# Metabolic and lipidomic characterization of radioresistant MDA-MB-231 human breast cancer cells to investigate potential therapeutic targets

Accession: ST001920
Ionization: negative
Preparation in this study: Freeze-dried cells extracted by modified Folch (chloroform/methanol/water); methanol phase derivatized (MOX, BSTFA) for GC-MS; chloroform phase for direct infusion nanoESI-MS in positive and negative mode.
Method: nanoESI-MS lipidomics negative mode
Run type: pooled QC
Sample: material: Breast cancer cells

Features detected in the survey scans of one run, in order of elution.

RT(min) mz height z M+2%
1.39 758.3 5.4e3 - -
1.39 592.4 5.4e3 - -
1.39 613.5 4.0e3 - -
1.39 1012.7 3.4e3 - -
1.39 512.0 2.9e3 - -
1.40 580.1 5.0e3 - -
1.40 576.1 4.6e3 - -
1.40 579.0 4.3e3 - -
1.40 1066.0 3.7e3 - -
1.40 832.5 3.6e3 - -
1.40 792.5 3.5e3 - -
1.40 749.3 3.0e3 - -
1.40 622.9 2.9e3 - -
1.40 758.2 5.9e3 - -
1.40 511.1 5.3e3 - -
1.40 551.1 3.6e3 - -
1.40 1040.0 3.3e3 - -
1.40 744.6 3.1e3 - -
1.40 638.2 2.8e3 - -
1.40 748.6 6.6e3 - -
1.40 616.5 6.5e3 - -
1.40 556.8 4.9e3 - -
1.40 836.5 4.6e3 - -
1.40 722.5 4.0e3 - -
1.40 557.7 4.0e3 - -
1.40 630.8 3.2e3 - -
1.40 640.3 3.1e3 - -
1.40 624.0 3.0e3 - -
1.40 786.9 7.1e3 - -
1.40 568.1 6.7e3 - -
1.40 861.6 5.4e3 - -
1.40 594.9 4.9e3 - -
1.40 609.5 4.8e3 - -
1.40 540.1 4.2e3 - -
1.40 791.3 3.4e3 - -
1.40 533.0 3.2e3 - -
1.40 509.1 6.7e3 - -
1.40 886.9 5.0e3 - -
1.40 819.4 4.4e3 - -
1.40 605.9 2.9e3 - -
1.40 845.5 2.8e3 - -
1.41 808.0 7.3e3 - -
1.41 886.6 6.4e3 - -
1.41 616.2 6.4e3 1 -
1.41 537.7 4.6e3 - -
1.41 888.6 4.1e3 1 -
1.41 552.2 3.9e3 - -
1.41 631.9 3.1e3 - -
1.41 783.8 4.7e3 - -
1.41 1066.0 3.8e3 - -
1.41 590.9 3.0e3 - -
1.41 812.5 2.9e3 1 -
1.41 745.7 2.8e3 - -
1.41 592.1 6.0e3 - -
1.41 511.2 5.9e3 - -
1.41 612.5 5.1e3 - -
1.41 721.6 4.7e3 - -
1.41 810.1 4.1e3 - -
1.41 864.5 3.6e3 - -
1.41 1014.4 3.5e3 - -
1.41 773.6 3.2e3 - -
1.41 621.0 3.0e3 - -
1.41 538.0 7.0e3 - -
1.41 595.2 6.3e3 - -
1.41 790.4 5.5e3 1 -
1.41 558.1 4.7e3 - -
1.41 1068.4 4.5e3 - -
1.41 632.5 4.3e3 - -
1.41 577.6 4.2e3 - -
1.41 599.9 4.2e3 - -
1.41 1040.7 4.1e3 - -
1.41 831.5 3.9e3 - -
1.41 551.4 3.6e3 - -
1.41 861.8 3.1e3 - -
1.41 1087.8 3.0e3 - -
1.41 836.5 4.4e3 - -
1.41 567.6 4.1e3 - -
1.41 844.4 4.0e3 - -
1.41 749.7 3.7e3 - -
1.41 606.3 3.4e3 - -
1.41 816.3 3.3e3 1 -
1.41 844.6 3.3e3 - -
1.41 614.6 3.1e3 - -
1.41 1062.7 2.8e3 - -
1.42 612.1 6.4e3 - -
1.42 1067.1 4.2e3 - -
1.42 816.4 3.2e3 1 -
1.42 592.7 2.9e3 - -
1.42 863.6 6.8e3 - -
1.42 758.0 5.0e3 - -
1.42 550.1 4.6e3 - -
1.42 834.4 4.2e3 - -
1.42 820.4 3.3e3 - -
1.42 810.6 4.0e3 - -
1.42 556.6 4.2e3 - -
1.42 632.4 4.1e3 - -
1.42 640.1 3.9e3 - -
1.43 538.7 4.3e3 - -
1.43 589.3 3.7e3 - -
1.43 1067.7 3.7e3 - -
1.43 775.7 3.6e3 - -
1.43 1042.3 3.1e3 - -
1.43 1060.8 2.9e3 - -
1.43 607.0 6.5e3 - -
1.43 759.2 5.1e3 - -
1.43 559.9 5.0e3 - -
1.43 632.7 3.9e3 - -
1.43 557.6 3.3e3 - -
1.43 810.9 3.2e3 - -
1.43 1042.0 3.2e3 - -
1.43 791.4 3.2e3 - -
1.43 789.3 6.0e3 - -
1.43 615.6 5.3e3 - -
1.43 590.0 5.0e3 - -
1.43 575.8 4.4e3 - -
1.43 819.5 3.4e3 - -
1.43 886.6 5.1e3 - -
1.43 549.2 3.2e3 - -
1.43 601.0 3.1e3 - -
1.43 618.3 3.1e3 - -
1.43 764.3 2.9e3 1 -
1.43 567.0 5.7e3 - -
1.43 808.9 4.1e3 - -
1.43 805.2 3.7e3 - -
1.43 1086.3 3.3e3 - -
1.43 507.9 3.1e3 - -
1.44 1066.6 4.3e3 - -
1.44 558.3 3.8e3 - -
1.44 762.4 3.1e3 - -
1.44 637.1 3.0e3 - -
1.44 748.6 6.3e3 - -
1.44 534.4 5.6e3 - -
1.44 576.3 4.8e3 - -
1.44 837.5 3.8e3 - -
1.44 889.6 3.3e3 - -
1.44 1043.5 3.2e3 1 -
1.44 1064.0 3.1e3 - -
1.44 1062.0 3.1e3 - -
1.44 812.4 3.0e3 - -
1.44 1042.5 2.8e3 - -
1.44 818.5 5.6e3 - -
1.44 600.0 4.2e3 - -
1.44 613.6 4.1e3 - -
1.44 1039.4 3.7e3 - -
1.44 567.6 3.5e3 - -
1.44 634.3 2.9e3 - -
1.44 808.0 6.8e3 - -
1.44 550.1 5.0e3 - -
1.44 552.1 3.8e3 - -
1.44 642.1 3.8e3 - -
1.44 1069.5 3.1e3 - -
1.44 789.4 6.2e3 - -
1.44 887.5 5.9e3 - -
1.44 750.6 3.8e3 - -
1.44 634.8 3.2e3 - -
1.45 509.0 6.5e3 - -
1.45 630.3 4.7e3 - -
1.45 595.8 4.6e3 - -
1.45 861.6 4.1e3 - -
1.45 593.1 3.7e3 - -
1.45 578.6 3.4e3 - -
1.45 538.3 6.4e3 - -
1.45 559.9 6.2e3 - -
1.45 887.6 6.0e3 - -
1.45 748.7 5.3e3 - -
1.45 819.4 4.5e3 1 -
1.45 1067.4 4.2e3 - -
1.45 540.2 4.0e3 - -
1.45 593.6 4.0e3 - -
1.45 592.5 3.7e3 - -
1.45 510.5 3.4e3 - -
1.45 883.6 3.1e3 - -
1.45 807.1 4.7e3 - -
1.45 606.1 3.5e3 - -
1.45 883.5 3.4e3 - -
1.45 718.6 5.8e3 - -
1.45 550.2 4.7e3 - -
1.45 808.8 4.5e3 - -
1.45 631.0 3.8e3 - -
1.45 598.3 3.6e3 - -
1.45 764.5 3.0e3 - -
1.46 774.6 4.3e3 1 -
1.46 569.3 3.6e3 - -
1.46 583.1 6.9e3 - -
1.46 588.3 5.2e3 - -
1.46 582.2 5.2e3 - -
1.46 615.6 4.8e3 - -
1.46 1066.7 3.8e3 - -
1.46 746.6 3.5e3 - -
1.46 792.5 3.3e3 - -
1.46 508.3 2.8e3 - -
1.46 590.3 5.6e3 - -
1.46 887.1 4.0e3 1 -
1.46 641.9 3.2e3 - -
1.46 558.4 7.4e3 - -
1.46 613.0 5.3e3 - -
1.46 592.1 5.2e3 1 -
1.46 579.2 4.9e3 - -
1.46 766.6 4.1e3 1 -
1.46 632.9 3.5e3 - -
